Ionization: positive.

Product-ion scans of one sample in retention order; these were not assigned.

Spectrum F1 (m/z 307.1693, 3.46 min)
large [above 20% of base peak]: 107.049; 131.048; 133.063; 173.096; 187.113; 189.128; 307.171
medium [5-20%]: 108.052; 147.042; 147.081; 159.083; 171.078; 213.126; 305.177

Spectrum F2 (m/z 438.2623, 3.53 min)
large [above 20% of base peak]: 89.060; 124.082; 133.085; 166.091; 177.113; 188.099; 195.110; 436.239
medium [5-20%]: 144.077; 151.082; 180.117; 232.133; 419.246; 435.236

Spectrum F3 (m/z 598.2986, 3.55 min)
large [above 20% of base peak]: 184.074; 595.360; 598.300
medium [5-20%]: 185.077; 596.354
small [below 5%]: 89.060; 104.107; 124.997; 133.090; 221.140; 243.149; 295.148; 366.177; 596.214

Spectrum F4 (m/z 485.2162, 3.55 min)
large [above 20% of base peak]: 485.217
medium [5-20%]: 133.088; 181.046; 267.123; 285.190; 483.238
small [below 5%]: 127.074; 167.079; 217.146; 235.094; 329.215; 467.226; 482.703; 483.153

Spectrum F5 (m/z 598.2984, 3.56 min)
large [above 20% of base peak]: 184.074; 595.361; 598.298
medium [5-20%]: 185.077; 596.343
small [below 5%]: 86.097; 89.060; 125.000; 133.084; 155.097; 283.161; 335.192; 596.285

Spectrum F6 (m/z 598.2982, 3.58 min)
large [above 20% of base peak]: 184.073; 595.369; 598.302
medium [5-20%]: 89.060; 125.000; 185.077; 595.284; 596.312; 596.356
small [below 5%]: 133.089; 177.110; 186.081; 245.141; 335.179

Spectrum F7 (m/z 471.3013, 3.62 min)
large [above 20% of base peak]: 89.060; 102.067; 124.080; 133.087; 155.099; 177.115; 210.114; 469.208; 469.271
medium [5-20%]: 87.043; 206.133; 221.138; 468.258; 468.762

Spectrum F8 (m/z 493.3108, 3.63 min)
large [above 20% of base peak]: 89.060; 124.079; 133.085; 155.099; 177.111; 221.139; 491.260
medium [5-20%]: 80.055; 87.045; 102.067; 146.093; 199.125; 206.133; 490.265

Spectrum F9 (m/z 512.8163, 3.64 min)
large [above 20% of base peak]: 89.059; 133.087; 144.079; 173.101; 177.112; 191.128; 215.130; 217.125; 221.136; 232.129; 459.306; 504.302; 505.954; 511.273

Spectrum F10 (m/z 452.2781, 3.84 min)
large [above 20% of base peak]: 111.078; 133.085; 153.090; 162.105; 199.131; 225.123; 251.125; 301.155; 335.186; 351.184; 377.191; 397.220; 449.242; 450.253

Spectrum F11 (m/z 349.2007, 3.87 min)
large [above 20% of base peak]: 349.198
medium [5-20%]: 291.159; 347.186
small [below 5%]: 119.082; 159.118; 163.110; 165.057; 185.083; 217.123; 251.125; 331.193; 333.310; 333.708; 340.099

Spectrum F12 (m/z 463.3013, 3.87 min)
large [above 20% of base peak]: 89.060; 102.065; 133.087; 171.087; 171.100; 177.110; 239.144; 245.142; 251.125; 263.081; 365.202; 415.161; 461.214; 461.250

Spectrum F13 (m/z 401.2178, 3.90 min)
large [above 20% of base peak]: 401.220
medium [5-20%]: 83.089; 97.100; 111.077; 158.098; 171.103; 175.091; 177.088; 189.111; 193.121; 227.132; 385.219; 399.201; 399.242

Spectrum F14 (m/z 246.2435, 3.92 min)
large [above 20% of base peak]: 246.244
medium [5-20%]: 81.070; 115.078; 125.095; 158.997; 174.074; 188.921; 195.107; 213.096; 217.076; 223.012; 227.183; 228.236; 235.128

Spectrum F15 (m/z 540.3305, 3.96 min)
large [above 20% of base peak]: 89.059; 133.085; 155.100; 223.143; 537.337; 538.341
medium [5-20%]: 102.072; 175.093; 177.111; 191.126; 210.123; 333.168; 339.191; 393.217

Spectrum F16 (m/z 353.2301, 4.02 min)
large [above 20% of base peak]: 351.212; 353.229
medium [5-20%]: 111.082; 125.095; 135.082; 175.143; 179.101; 209.119; 231.112; 234.988; 278.097; 312.161; 333.212; 351.135

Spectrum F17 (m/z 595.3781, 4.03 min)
large [above 20% of base peak]: 89.058; 102.064; 133.086; 155.096; 177.111; 192.138; 214.122; 592.326; 593.291; 593.336
medium [5-20%]: 80.055; 166.093; 225.071; 251.078

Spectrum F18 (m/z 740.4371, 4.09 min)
large [above 20% of base peak]: 184.072; 740.443
medium [5-20%]: 125.001; 185.077; 245.068; 247.131; 267.093; 305.821; 359.196; 442.200; 647.241; 714.394; 737.364; 738.416

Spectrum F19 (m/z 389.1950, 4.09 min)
large [above 20% of base peak]: 389.192
medium [5-20%]: 123.082; 123.119; 212.096; 226.272; 231.081; 276.143; 280.157; 300.185; 314.140; 315.097; 387.105; 387.197; 387.277

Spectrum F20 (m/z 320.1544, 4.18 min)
large [above 20% of base peak]: 107.049; 170.065; 179.074; 188.081; 267.090; 283.167
medium [5-20%]: 108.050; 128.066; 249.082; 251.094; 291.194; 293.046; 301.218; 318.179

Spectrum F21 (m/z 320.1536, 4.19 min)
large [above 20% of base peak]: 107.048; 170.066; 179.070; 251.096; 283.170
medium [5-20%]: 159.082; 188.075; 189.128; 197.072; 215.104; 252.066; 279.048; 284.184; 318.219

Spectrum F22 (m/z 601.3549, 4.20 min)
large [above 20% of base peak]: 107.050; 283.170
medium [5-20%]: 189.130; 284.172
small [below 5%]: 108.053; 133.086; 147.081; 177.112; 190.132; 599.340

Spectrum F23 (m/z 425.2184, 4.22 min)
large [above 20% of base peak]: 423.231; 425.215
medium [5-20%]: 139.111; 156.012; 171.026; 183.105; 190.982; 229.094; 235.125; 236.217; 285.027; 304.104; 345.202; 423.273

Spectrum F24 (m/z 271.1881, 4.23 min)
large [above 20% of base peak]: 271.186
medium [5-20%]: 99.044; 100.066; 109.101; 141.127; 180.144; 192.044; 192.996; 195.144; 219.096; 224.131; 226.189; 235.191; 252.155

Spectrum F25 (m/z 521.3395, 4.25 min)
large [above 20% of base peak]: 89.062; 143.105; 253.143; 519.291; 519.326; 521.338
medium [5-20%]: 111.071; 133.086; 191.126; 230.168; 257.165; 323.171; 349.192; 518.307

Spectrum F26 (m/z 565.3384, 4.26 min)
large [above 20% of base peak]: 563.354; 565.336
medium [5-20%]: 89.059; 133.082; 177.112; 179.110; 227.130; 337.194; 347.183; 387.246; 546.278; 562.340; 563.253; 563.289

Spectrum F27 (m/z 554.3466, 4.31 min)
large [above 20% of base peak]: 133.084; 184.074; 551.316; 552.319; 552.359
medium [5-20%]: 89.061; 137.101; 177.110; 192.107; 368.194; 383.144; 393.210; 449.228; 552.285

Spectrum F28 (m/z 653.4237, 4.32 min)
large [above 20% of base peak]: 133.085; 175.134; 650.914; 651.322; 651.371
medium [5-20%]: 85.067; 205.143; 222.090; 387.202; 415.127; 435.236; 579.360; 650.372; 651.875

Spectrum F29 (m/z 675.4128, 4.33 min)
large [above 20% of base peak]: 89.062; 133.087; 159.103; 177.113; 199.113; 201.077; 207.073; 283.166; 349.200; 461.216; 672.921; 673.320; 673.373; 673.421

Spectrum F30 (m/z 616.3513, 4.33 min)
large [above 20% of base peak]: 89.055; 133.085; 149.096; 171.103; 209.115; 243.938; 245.939; 267.934; 285.951; 305.155; 413.989; 477.993; 540.013; 613.314

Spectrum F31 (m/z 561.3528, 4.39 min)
large [above 20% of base peak]: 89.060; 99.044; 125.096; 133.085; 177.109; 213.120; 231.141; 261.158; 309.159; 349.202; 473.263; 505.346; 559.293; 559.335

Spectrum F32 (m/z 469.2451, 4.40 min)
large [above 20% of base peak]: 133.088; 469.240
medium [5-20%]: 140.001; 151.109; 155.097; 163.077; 177.112; 209.114; 291.119; 296.108; 452.205; 453.207; 466.270; 467.242

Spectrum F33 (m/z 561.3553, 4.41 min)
large [above 20% of base peak]: 89.061; 117.089; 127.076; 177.111; 179.102; 227.130; 300.135; 339.262; 359.185; 377.222; 509.302; 525.370; 559.325; 561.351

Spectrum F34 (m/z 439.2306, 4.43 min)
large [above 20% of base peak]: 439.228
medium [5-20%]: 119.086; 155.108; 167.087; 189.118; 294.123; 353.164; 402.235; 425.255; 436.274; 437.193; 437.258
small [below 5%]: 246.151; 277.140

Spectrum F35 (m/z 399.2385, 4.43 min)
large [above 20% of base peak]: 139.075; 211.129; 227.139; 399.239
medium [5-20%]: 83.085; 107.087; 113.062; 136.077; 163.013; 184.075; 193.116; 243.112; 293.119; 397.239

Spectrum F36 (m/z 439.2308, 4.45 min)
large [above 20% of base peak]: 439.229
medium [5-20%]: 294.116; 423.122; 436.278; 437.251
small [below 5%]: 133.085; 139.108; 161.094; 191.115; 277.185; 295.122; 377.230; 425.252; 437.209

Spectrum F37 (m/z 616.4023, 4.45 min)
large [above 20% of base peak]: 133.087; 148.105; 161.118; 173.114; 227.127; 245.141; 245.932; 287.949; 393.961; 413.212; 429.221; 477.990; 613.328; 614.331

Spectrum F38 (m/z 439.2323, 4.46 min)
large [above 20% of base peak]: 439.232
medium [5-20%]: 153.091; 202.104; 249.155; 259.137; 295.193; 301.101; 421.219; 423.125; 436.280; 437.246
small [below 5%]: 251.130; 266.097; 294.119

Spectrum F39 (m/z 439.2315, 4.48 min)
large [above 20% of base peak]: 437.241; 439.232
medium [5-20%]: 89.060; 93.066; 95.085; 119.088; 168.107; 176.152; 263.171; 285.024; 421.246; 423.139; 424.241; 436.266

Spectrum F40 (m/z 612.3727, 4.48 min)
large [above 20% of base peak]: 89.061; 125.095; 171.101; 195.106; 212.132; 221.141; 251.146; 272.171; 387.235; 407.225; 509.271; 609.295; 609.341; 610.365

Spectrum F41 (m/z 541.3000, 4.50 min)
large [above 20% of base peak]: 135.082; 539.305; 541.299
medium [5-20%]: 87.044; 89.061; 103.069; 123.080; 227.128; 241.137; 449.254; 495.331; 507.354; 515.319; 526.630

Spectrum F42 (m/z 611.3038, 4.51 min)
large [above 20% of base peak]: 611.308
medium [5-20%]: 89.062; 191.126; 193.125; 245.071; 278.151; 409.233; 437.217; 469.265; 515.284; 608.846; 609.326; 609.379; 609.679

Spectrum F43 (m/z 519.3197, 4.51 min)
large [above 20% of base peak]: 133.085; 501.303; 517.279; 517.309; 519.323
medium [5-20%]: 162.105; 173.112; 175.096; 219.125; 245.154; 249.137; 331.212; 333.171; 355.208

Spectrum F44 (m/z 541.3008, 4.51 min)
large [above 20% of base peak]: 89.061; 521.346; 538.314; 539.283; 541.297
medium [5-20%]: 125.098; 149.102; 166.086; 177.113; 180.087; 221.155; 245.144; 265.148; 539.242

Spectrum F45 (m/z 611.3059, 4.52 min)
large [above 20% of base peak]: 609.337; 611.304
medium [5-20%]: 85.064; 115.074; 173.118; 191.126; 221.139; 222.133; 391.212; 423.198; 437.233; 469.685; 541.628; 608.360

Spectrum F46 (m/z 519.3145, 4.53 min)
large [above 20% of base peak]: 117.087; 133.084; 153.092; 158.103; 177.110; 189.111; 227.125; 231.128; 361.207; 387.249; 483.311; 488.051; 517.304
medium [5-20%]: 305.135

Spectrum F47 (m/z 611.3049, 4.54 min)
large [above 20% of base peak]: 608.311; 609.286; 609.339; 609.700; 611.305
medium [5-20%]: 165.098; 218.087; 227.127; 249.122; 335.221; 417.189; 604.826; 608.356; 608.729

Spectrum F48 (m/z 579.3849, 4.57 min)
large [above 20% of base peak]: 89.058; 133.087; 168.111; 173.116; 184.077; 205.105; 227.130; 363.216; 463.277; 501.315; 563.341; 576.350; 577.344
medium [5-20%]: 99.080

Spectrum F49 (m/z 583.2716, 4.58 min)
large [above 20% of base peak]: 580.351; 581.293; 581.330; 583.272
medium [5-20%]: 89.061; 103.075; 133.088; 169.086; 184.072; 221.133; 227.057; 410.235; 437.208; 579.850

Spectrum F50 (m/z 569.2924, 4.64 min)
large [above 20% of base peak]: 569.293
medium [5-20%]: 95.048; 133.087; 151.086; 155.101; 177.113; 233.073; 409.221; 415.232; 566.360; 567.247; 567.310; 567.373
small [below 5%]: 245.145

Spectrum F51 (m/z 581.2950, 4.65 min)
large [above 20% of base peak]: 133.087; 578.337; 579.348; 581.291
medium [5-20%]: 80.053; 113.059; 125.097; 167.070; 267.156; 407.205; 437.246; 463.261; 578.293; 579.285

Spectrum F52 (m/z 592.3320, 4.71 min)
large [above 20% of base peak]: 89.059; 133.087; 177.110; 189.113; 227.122; 249.148; 269.160; 387.199; 401.222; 539.271; 557.292; 589.301; 589.346; 592.325

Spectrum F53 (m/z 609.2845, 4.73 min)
large [above 20% of base peak]: 607.310; 609.291
medium [5-20%]: 133.088; 167.110; 177.114; 195.103; 197.130; 209.077; 213.140; 245.066; 423.199; 423.237; 595.314; 607.364

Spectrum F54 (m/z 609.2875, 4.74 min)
large [above 20% of base peak]: 609.286
medium [5-20%]: 89.061; 102.067; 125.096; 133.085; 164.104; 177.114; 191.128; 209.078; 353.214; 421.223; 423.197; 606.346; 607.343

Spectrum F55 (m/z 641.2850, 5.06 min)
large [above 20% of base peak]: 227.130; 245.073; 263.080; 453.181; 471.190; 639.342; 641.288
medium [5-20%]: 87.048; 89.058; 115.075; 133.085; 221.140; 227.061; 472.189

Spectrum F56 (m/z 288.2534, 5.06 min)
large [above 20% of base peak]: 88.075; 106.085; 227.203; 288.255
medium [5-20%]: 107.093; 149.090; 173.009; 205.201; 207.208; 215.057; 217.199; 251.201; 269.152; 269.311

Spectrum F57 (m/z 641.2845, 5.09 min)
large [above 20% of base peak]: 89.061; 227.130; 245.068; 453.177; 639.321; 639.361; 641.285
medium [5-20%]: 99.077; 133.085; 177.114; 189.115; 263.078; 265.159; 638.338

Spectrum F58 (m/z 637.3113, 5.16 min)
large [above 20% of base peak]: 89.060; 133.087; 177.113; 635.307; 635.370; 635.424; 637.317
medium [5-20%]: 161.115; 191.126; 245.062; 257.166; 363.197; 621.382; 634.400

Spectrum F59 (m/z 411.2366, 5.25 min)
large [above 20% of base peak]: 411.233
medium [5-20%]: 81.069; 133.071; 147.115; 163.071; 177.115; 177.160; 181.090; 211.098; 247.174; 317.138; 346.182; 391.308; 409.252

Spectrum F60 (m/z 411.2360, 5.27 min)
large [above 20% of base peak]: 411.236
medium [5-20%]: 95.087; 201.148; 211.096; 409.165; 409.298
small [below 5%]: 123.121; 133.097; 229.054; 235.081; 248.119; 349.237; 392.249; 409.256
